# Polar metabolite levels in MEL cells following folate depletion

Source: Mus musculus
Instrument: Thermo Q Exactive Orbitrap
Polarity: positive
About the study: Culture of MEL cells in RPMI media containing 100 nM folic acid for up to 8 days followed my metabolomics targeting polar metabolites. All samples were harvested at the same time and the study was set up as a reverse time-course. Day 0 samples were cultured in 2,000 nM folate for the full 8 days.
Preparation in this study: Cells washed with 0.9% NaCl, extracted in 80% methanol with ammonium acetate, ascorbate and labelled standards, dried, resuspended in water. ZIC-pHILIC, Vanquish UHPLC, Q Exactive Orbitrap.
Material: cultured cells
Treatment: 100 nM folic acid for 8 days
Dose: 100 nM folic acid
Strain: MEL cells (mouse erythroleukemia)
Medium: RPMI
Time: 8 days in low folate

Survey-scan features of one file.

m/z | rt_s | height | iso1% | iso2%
388.254 | 442 | 9.3e4 | - | -
334.160 | 442 | 8.8e4 | - | -
309.149 | 442 | 8.3e4 | - | -
451.007 | 442 | 8.1e4 | - | -
292.113 | 442 | 7.7e4 | - | -
281.135 | 442 | 7.4e4 | - | -
280.163 | 442 | 7.2e4 | - | -
296.148 | 442 | 7.2e4 | - | -
453.405 | 444 | 1.7e5 | - | -
116.029 | 445 | 7.4e5 | - | -
154.044 | 445 | 4.5e5 | - | -
160.034 | 445 | 3.9e5 | - | -
237.147 | 445 | 3.4e5 | - | -
120.066 | 445 | 3.3e5 | - | -
297.058 | 445 | 2.7e5 | - | -
212.212 | 445 | 2.6e5 | - | -
87.092 | 445 | 2.5e5 | - | -
506.347 | 445 | 2.0e5 | - | -
778.514 | 445 | 1.9e5 | - | -
786.599 | 445 | 1.9e5 | - | -
400.254 | 445 | 1.5e5 | - | -
350.326 | 445 | 1.3e5 | - | -
255.009 | 445 | 1.1e5 | - | -
454.408 | 445 | 1.1e5 | - | -
254.175 | 445 | 9.2e4 | - | -
262.091 | 445 | 9.1e4 | - | -
289.103 | 445 | 9.0e4 | - | -
331.160 | 445 | 7.9e4 | - | -
276.108 | 445 | 7.9e4 | - | -
343.259 | 446 | 2.9e5 | - | -
327.158 | 447 | 7.9e5 | - | -
138.053 | 447 | 7.6e5 | - | -
760.584 | 447 | 5.9e5 | - | -
219.019 | 447 | 5.4e5 | - | -
185.092 | 447 | 3.7e5 | - | -
121.087 | 447 | 3.5e5 | - | -
245.113 | 447 | 3.2e5 | - | -
124.089 | 447 | 2.5e5 | - | -
353.120 | 447 | 2.3e5 | - | -
420.319 | 447 | 2.1e5 | - | -
329.097 | 447 | 1.6e5 | - | -
257.125 | 447 | 1.5e5 | - | -
471.105 | 447 | 1.5e5 | - | -
344.228 | 447 | 1.4e5 | - | -
507.351 | 447 | 1.3e5 | - | -
360.978 | 447 | 1.3e5 | - | -
310.176 | 447 | 1.2e5 | - | -
354.124 | 447 | 9.6e4 | - | -
498.281 | 447 | 9.3e4 | 8 | -
414.247 | 447 | 9.1e4 | - | -
514.313 | 447 | 9.0e4 | - | -
297.079 | 447 | 8.6e4 | - | -
354.202 | 449 | 5.0e5 | 24 | -
116.081 | 449 | 3.8e5 | - | -
116.084 | 449 | 2.1e5 | - | -
116.053 | 449 | 2.0e5 | - | -
359.254 | 449 | 1.3e5 | - | -
304.150 | 449 | 1.1e5 | - | -
502.393 | 449 | 1.1e5 | - | -
264.107 | 449 | 8.5e4 | - | -
382.080 | 449 | 7.8e4 | - | -
374.043 | 449 | 7.7e4 | - | -
352.061 | 450 | 1.3e5 | - | -
242.158 | 452 | 7.3e5 | - | -
217.118 | 452 | 7.0e5 | - | -
71.069 | 452 | 6.6e5 | - | -
116.106 | 452 | 5.9e5 | - | -
158.093 | 452 | 1.9e5 | - | -
378.132 | 452 | 1.7e5 | - | -
501.390 | 452 | 1.7e5 | - | -
298.097 | 452 | 1.6e5 | - | -
457.112 | 452 | 1.5e5 | - | -
328.161 | 452 | 1.3e5 | - | -
434.142 | 452 | 1.1e5 | - | -
442.244 | 452 | 8.6e4 | - | -
282.221 | 452 | 8.2e4 | - | -
257.150 | 452 | 7.9e4 | - | -
316.284 | 452 | 7.7e4 | - | -
344.263 | 452 | 7.3e4 | - | -
284.206 | 452 | 7.2e4 | - | -
281.113 | 452 | 6.6e4 | - | -
228.086 | 454 | 4.5e5 | - | -
307.113 | 454 | 4.1e5 | - | -
148.097 | 454 | 2.7e5 | - | -
97.991 | 454 | 2.4e5 | - | -
140.126 | 454 | 1.8e5 | - | -
300.202 | 454 | 1.4e5 | - | -
151.097 | 454 | 9.7e4 | - | -
356.279 | 454 | 8.9e4 | - | -
326.017 | 454 | 8.3e4 | - | -
323.162 | 454 | 8.2e4 | - | -
302.233 | 454 | 8.0e4 | - | -
251.981 | 454 | 8.0e4 | - | -
415.210 | 454 | 7.4e4 | - | -
254.175 | 454 | 7.2e4 | - | -
409.269 | 454 | 6.6e4 | - | -
183.149 | 456 | 1.5e5 | - | -
227.102 | 456 | 1.2e5 | - | -
259.238 | 456 | 1.1e5 | - | -
351.156 | 456 | 1.1e5 | - | -
663.452 | 456 | 1.1e5 | - | -
336.326 | 456 | 9.5e4 | - | -
444.140 | 456 | 9.3e4 | - | -
342.191 | 456 | 8.9e4 | - | -
296.258 | 456 | 8.9e4 | - | -
371.326 | 456 | 8.7e4 | - | -
279.093 | 456 | 8.2e4 | - | -
489.359 | 456 | 8.1e4 | - | -
464.373 | 456 | 8.1e4 | - | -
274.256 | 456 | 8.1e4 | - | -
397.378 | 456 | 7.2e4 | - | -
253.979 | 456 | 7.0e4 | - | -
315.158 | 456 | 6.9e4 | - | -
268.158 | 456 | 6.9e4 | - | -
283.191 | 456 | 5.8e4 | - | -
88.076 | 458 | 6.7e5 | - | -
200.058 | 458 | 6.2e5 | - | -
119.049 | 458 | 5.5e5 | - | -
343.234 | 458 | 4.5e5 | 17 | -
194.085 | 458 | 4.2e5 | - | -
263.076 | 458 | 3.3e5 | - | -
144.063 | 458 | 2.4e5 | - | -
231.170 | 458 | 2.4e5 | - | -
122.036 | 458 | 2.2e5 | - | -
761.586 | 458 | 2.0e5 | - | -
212.212 | 458 | 1.9e5 | - | -
230.140 | 458 | 1.6e5 | - | -
186.196 | 458 | 1.5e5 | - | -
236.072 | 458 | 1.4e5 | - | -
144.096 | 458 | 1.4e5 | - | -
131.118 | 458 | 1.4e5 | - | -
126.055 | 458 | 1.3e5 | - | -
273.122 | 458 | 1.1e5 | - | -
288.203 | 458 | 1.1e5 | - | -
286.212 | 458 | 1.0e5 | - | -
256.175 | 458 | 9.8e4 | - | -
385.219 | 458 | 9.3e4 | - | -
358.234 | 458 | 8.8e4 | - | -
384.187 | 458 | 8.6e4 | - | -
576.409 | 458 | 7.6e4 | - | -
256.227 | 458 | 6.9e4 | - | -
360.213 | 458 | 6.7e4 | - | -
411.145 | 458 | 6.4e4 | - | -
304.299 | 458 | 6.0e4 | - | -
406.182 | 458 | 5.8e4 | - | -
349.160 | 458 | 5.7e4 | 17 | -
422.159 | 460 | 4.0e5 | 26 | -
147.044 | 461 | 6.5e5 | - | -
250.144 | 461 | 3.6e5 | - | -
226.055 | 461 | 3.2e5 | - | -
148.077 | 461 | 2.7e5 | - | -
234.077 | 461 | 2.5e5 | - | -
404.148 | 461 | 2.4e5 | - | -
200.164 | 461 | 2.2e5 | - | -
147.169 | 461 | 2.1e5 | - | -
171.075 | 461 | 2.1e5 | - | -
156.074 | 461 | 2.1e5 | - | -
170.092 | 461 | 1.8e5 | - | -
204.063 | 461 | 1.7e5 | - | -
129.139 | 461 | 1.7e5 | - | -
125.071 | 461 | 1.6e5 | - | -
127.076 | 461 | 1.5e5 | - | -
245.233 | 461 | 1.3e5 | - | -
174.998 | 461 | 1.3e5 | - | -
212.164 | 461 | 1.3e5 | - | -
219.097 | 461 | 1.2e5 | - | -
358.201 | 461 | 1.2e5 | - | -
330.264 | 461 | 1.1e5 | - | -
758.567 | 461 | 1.1e5 | - | -
350.326 | 461 | 1.1e5 | - | -
313.124 | 461 | 8.7e4 | - | -
272.138 | 461 | 8.5e4 | - | -
211.200 | 461 | 8.4e4 | - | -
100.076 | 461 | 8.3e4 | - | -
362.133 | 461 | 7.8e4 | - | -
321.109 | 461 | 7.3e4 | - | -
285.180 | 461 | 6.7e4 | - | -
473.102 | 461 | 6.4e4 | - | -
343.295 | 461 | 6.3e4 | - | -
252.144 | 462 | 2.0e5 | - | -
277.179 | 462 | 6.3e4 | - | -
123.078 | 463 | 6.7e5 | - | -
255.155 | 463 | 4.8e5 | 2 | -
122.045 | 463 | 3.8e5 | - | -
343.171 | 463 | 3.5e5 | 12 | -
130.067 | 463 | 2.8e5 | - | -
226.045 | 463 | 2.0e5 | - | -
173.081 | 463 | 1.9e5 | - | -
194.113 | 463 | 1.7e5 | - | -
186.149 | 463 | 1.7e5 | - | -
90.091 | 463 | 1.6e5 | - | -
255.009 | 463 | 1.3e5 | - | -
482.404 | 463 | 1.3e5 | 35 | -
709.514 | 463 | 1.3e5 | - | -
331.161 | 463 | 1.1e5 | - | -
198.112 | 463 | 1.0e5 | - | -
214.099 | 463 | 9.1e4 | - | -
296.097 | 463 | 8.9e4 | - | -
360.977 | 463 | 8.9e4 | - | -
261.054 | 463 | 8.2e4 | - | -
